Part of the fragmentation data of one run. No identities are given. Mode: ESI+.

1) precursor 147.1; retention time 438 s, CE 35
x = np.array([130.1])
int = np.array([999])

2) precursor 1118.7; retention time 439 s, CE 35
x = np.array([667.3, 777.0, 1038.4])
int = np.array([281, 795, 999])

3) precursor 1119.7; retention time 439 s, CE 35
x = np.array([799.8, 1101.4])
int = np.array([999, 933])

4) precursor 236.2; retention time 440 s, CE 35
x = np.array([86.1, 87.1])
int = np.array([999, 518])

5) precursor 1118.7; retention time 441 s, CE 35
x = np.array([720.5, 849.1, 987.5])
int = np.array([775, 274, 999])

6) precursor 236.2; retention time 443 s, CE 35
x = np.array([86.1, 87.2])
int = np.array([999, 562])

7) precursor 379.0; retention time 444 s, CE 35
x = np.array([310.0, 311.0])
int = np.array([305, 999])

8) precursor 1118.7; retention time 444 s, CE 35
x = np.array([666.3, 922.4])
int = np.array([999, 739])

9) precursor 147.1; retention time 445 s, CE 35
x = np.array([130.1])
int = np.array([999])

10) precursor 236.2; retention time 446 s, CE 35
x = np.array([86.1, 87.1])
int = np.array([999, 640])

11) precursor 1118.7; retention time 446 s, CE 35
x = np.array([609.5, 615.0])
int = np.array([430, 999])

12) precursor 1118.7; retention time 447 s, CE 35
x = np.array([615.4, 663.9])
int = np.array([999, 450])

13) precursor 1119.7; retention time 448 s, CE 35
x = np.array([1009.6])
int = np.array([999])

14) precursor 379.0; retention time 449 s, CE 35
x = np.array([310.2, 311.0])
int = np.array([431, 999])

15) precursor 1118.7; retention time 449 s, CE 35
x = np.array([666.3])
int = np.array([999])

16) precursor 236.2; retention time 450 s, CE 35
x = np.array([86.1, 87.1])
int = np.array([999, 564])

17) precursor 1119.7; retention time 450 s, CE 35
x = np.array([777.4, 1030.9])
int = np.array([999, 992])

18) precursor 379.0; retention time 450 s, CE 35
x = np.array([310.1, 311.0])
int = np.array([445, 999])

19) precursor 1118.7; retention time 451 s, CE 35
x = np.array([667.3, 819.4, 851.7, 859.5, 1086.5])
int = np.array([240, 957, 252, 254, 999])

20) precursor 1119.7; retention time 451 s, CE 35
x = np.array([486.8, 736.3])
int = np.array([999, 636])

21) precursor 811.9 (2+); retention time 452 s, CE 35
x = np.array([666.5, 680.3, 681.0, 723.1, 737.0, 738.0, 788.3, 789.0, 793.6, 802.2, 1066.6, 1164.5, 1165.5, 1166.6, 1222.6])
int = np.array([107, 346, 162, 123, 999, 82, 100, 83, 72, 50, 53, 54, 145, 69, 56])

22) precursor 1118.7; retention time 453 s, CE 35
x = np.array([405.3, 761.6, 786.0])
int = np.array([374, 999, 408])

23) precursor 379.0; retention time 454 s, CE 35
x = np.array([310.0, 311.0])
int = np.array([297, 999])

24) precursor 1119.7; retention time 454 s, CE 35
x = np.array([445.3, 553.2, 602.6, 1005.6])
int = np.array([637, 181, 999, 499])

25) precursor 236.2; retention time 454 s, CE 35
x = np.array([86.2, 87.2])
int = np.array([999, 535])

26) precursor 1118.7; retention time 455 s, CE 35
x = np.array([1058.9])
int = np.array([999])

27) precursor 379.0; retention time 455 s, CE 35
x = np.array([310.1, 311.0])
int = np.array([385, 999])

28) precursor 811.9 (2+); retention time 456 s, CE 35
x = np.array([666.1, 667.0, 680.2, 680.9, 722.7, 723.5, 736.8, 737.5, 788.4, 789.1, 794.0, 802.1, 995.5, 1066.5, 1164.5, 1165.6, 1166.5, 1222.6])
int = np.array([131, 94, 508, 290, 123, 122, 999, 643, 153, 165, 130, 109, 63, 94, 109, 200, 105, 105])

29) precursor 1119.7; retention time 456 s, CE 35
x = np.array([931.4, 969.4])
int = np.array([999, 115])

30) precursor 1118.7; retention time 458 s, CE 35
x = np.array([520.7, 667.9, 692.8, 1073.7, 1100.4])
int = np.array([409, 999, 426, 240, 221])

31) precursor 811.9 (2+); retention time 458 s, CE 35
x = np.array([666.2, 667.0, 680.2, 680.9, 681.6, 723.0, 728.1, 736.7, 737.5, 788.6, 793.4, 794.1, 802.3, 1066.6, 1164.5, 1165.5, 1166.6, 1222.5])
int = np.array([136, 69, 460, 210, 50, 183, 58, 999, 559, 239, 64, 87, 109, 90, 81, 219, 87, 87])

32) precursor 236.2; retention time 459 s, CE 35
x = np.array([86.1, 87.3])
int = np.array([999, 562])

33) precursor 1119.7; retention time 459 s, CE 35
x = np.array([742.1, 843.4, 1092.0])
int = np.array([354, 528, 999])

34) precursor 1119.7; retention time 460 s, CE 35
x = np.array([721.3, 812.0])
int = np.array([999, 639])

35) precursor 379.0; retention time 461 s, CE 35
x = np.array([310.0, 311.0])
int = np.array([330, 999])

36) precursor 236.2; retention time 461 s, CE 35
x = np.array([86.2, 87.2])
int = np.array([999, 549])

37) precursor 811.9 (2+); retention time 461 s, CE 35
x = np.array([666.2, 667.0, 680.0, 680.6, 681.5, 722.8, 723.5, 727.9, 736.8, 737.5, 788.5, 794.0, 802.3, 1066.5, 1164.5, 1165.5, 1166.5, 1222.6])
int = np.array([138, 51, 207, 535, 66, 117, 69, 72, 999, 588, 232, 83, 80, 73, 92, 228, 79, 87])

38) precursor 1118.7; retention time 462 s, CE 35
x = np.array([788.8, 983.4, 1050.4, 1059.4, 1100.7])
int = np.array([613, 191, 999, 349, 455])

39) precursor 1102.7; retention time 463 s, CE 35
x = np.array([339.2, 391.3, 485.2, 486.2, 504.3, 607.3, 608.3, 647.2, 648.4, 665.2, 666.3, 891.4, 892.5, 971.4, 1043.4, 1044.4, 1083.7, 1084.6])
int = np.array([88, 55, 223, 201, 67, 116, 74, 290, 197, 999, 670, 111, 127, 74, 98, 201, 232, 359])

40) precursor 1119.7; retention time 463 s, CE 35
x = np.array([1091.5])
int = np.array([999])

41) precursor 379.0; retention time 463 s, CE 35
x = np.array([310.1, 311.0])
int = np.array([438, 999])

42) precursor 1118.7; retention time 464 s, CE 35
x = np.array([1023.8, 1091.9, 1100.8])
int = np.array([379, 999, 781])

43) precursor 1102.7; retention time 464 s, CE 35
x = np.array([339.1, 485.3, 486.3, 504.2, 607.3, 608.4, 647.3, 648.4, 665.2, 666.3, 891.4, 892.4, 970.4, 988.6, 1043.6, 1044.6, 1083.7, 1084.6])
int = np.array([95, 197, 161, 47, 87, 48, 327, 193, 999, 562, 45, 135, 48, 51, 159, 139, 226, 240])

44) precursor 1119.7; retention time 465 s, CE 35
x = np.array([910.1, 1091.7])
int = np.array([719, 999])

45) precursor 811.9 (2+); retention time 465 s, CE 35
x = np.array([666.5, 680.2, 681.0, 723.0, 728.5, 736.8, 737.5, 788.5, 793.7, 802.2, 1066.5, 1164.6, 1165.6, 1166.6, 1222.5])
int = np.array([140, 474, 201, 139, 52, 999, 470, 234, 101, 91, 66, 63, 187, 82, 65])

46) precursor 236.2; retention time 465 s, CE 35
x = np.array([86.1, 87.1])
int = np.array([999, 588])

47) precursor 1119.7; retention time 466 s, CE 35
x = np.array([813.7, 988.3])
int = np.array([406, 999])

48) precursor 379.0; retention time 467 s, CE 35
x = np.array([310.0, 310.9])
int = np.array([267, 999])

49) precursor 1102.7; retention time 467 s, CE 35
x = np.array([339.2, 391.2, 485.3, 486.2, 504.3, 607.2, 608.3, 647.2, 648.3, 665.3, 666.3, 891.5, 892.4, 893.4, 1043.4, 1044.4, 1083.6, 1084.5])
int = np.array([66, 57, 298, 244, 80, 93, 123, 339, 234, 999, 704, 100, 117, 60, 63, 261, 163, 365])

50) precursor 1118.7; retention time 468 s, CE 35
x = np.array([504.3, 955.7])
int = np.array([422, 999])

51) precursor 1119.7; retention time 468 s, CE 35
x = np.array([877.1, 1076.0])
int = np.array([166, 999])

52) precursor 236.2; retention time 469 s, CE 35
x = np.array([86.1, 87.1])
int = np.array([999, 579])

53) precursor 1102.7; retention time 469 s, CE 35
x = np.array([339.4, 485.3, 486.2, 504.3, 607.3, 647.3, 648.3, 665.3, 666.3, 891.5, 892.4, 893.3, 971.5, 1043.6, 1044.5, 1074.6, 1083.5, 1084.5])
int = np.array([73, 225, 172, 59, 86, 218, 239, 999, 810, 70, 170, 65, 127, 119, 209, 72, 98, 392])

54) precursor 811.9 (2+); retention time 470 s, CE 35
x = np.array([666.5, 680.2, 681.0, 723.1, 728.1, 736.7, 737.5, 788.6, 793.6, 794.5, 802.5, 1065.4, 1066.4, 1164.6, 1165.5, 1166.6, 1222.6, 1223.6])
int = np.array([234, 500, 352, 240, 69, 999, 903, 309, 125, 72, 73, 55, 94, 103, 227, 121, 97, 56])

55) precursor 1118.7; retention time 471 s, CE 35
x = np.array([666.3])
int = np.array([999])

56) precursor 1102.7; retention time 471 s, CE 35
x = np.array([339.2, 485.4, 486.2, 515.2, 607.3, 608.2, 647.4, 648.4, 665.3, 666.4, 746.3, 892.2, 893.3, 971.5, 1043.7, 1044.4, 1084.0, 1084.7])
int = np.array([130, 223, 217, 65, 67, 72, 245, 305, 786, 999, 51, 149, 136, 131, 74, 184, 155, 448])

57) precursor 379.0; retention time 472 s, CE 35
x = np.array([310.0, 311.0])
int = np.array([339, 999])

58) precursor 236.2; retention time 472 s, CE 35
x = np.array([86.1, 87.2])
int = np.array([999, 556])

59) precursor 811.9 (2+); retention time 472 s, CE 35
x = np.array([666.2, 666.8, 680.4, 681.4, 722.8, 723.6, 737.0, 738.0, 788.6, 789.4, 793.8, 802.2, 1066.5, 1164.5, 1165.6, 1166.6, 1222.7])
int = np.array([72, 48, 414, 43, 79, 48, 999, 111, 150, 44, 55, 66, 49, 60, 136, 71, 44])

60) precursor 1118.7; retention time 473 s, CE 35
x = np.array([875.3, 907.0])
int = np.array([999, 959])

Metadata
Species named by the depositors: Brassica oleracea var. capitata
MS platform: LTQ-FT (Thermo Fisher Scientific)
Sample: tissue: leaf; cultivar: YR Seisyun; organism: Brassica oleracea var. capitata; treatment: 6t compost
Project: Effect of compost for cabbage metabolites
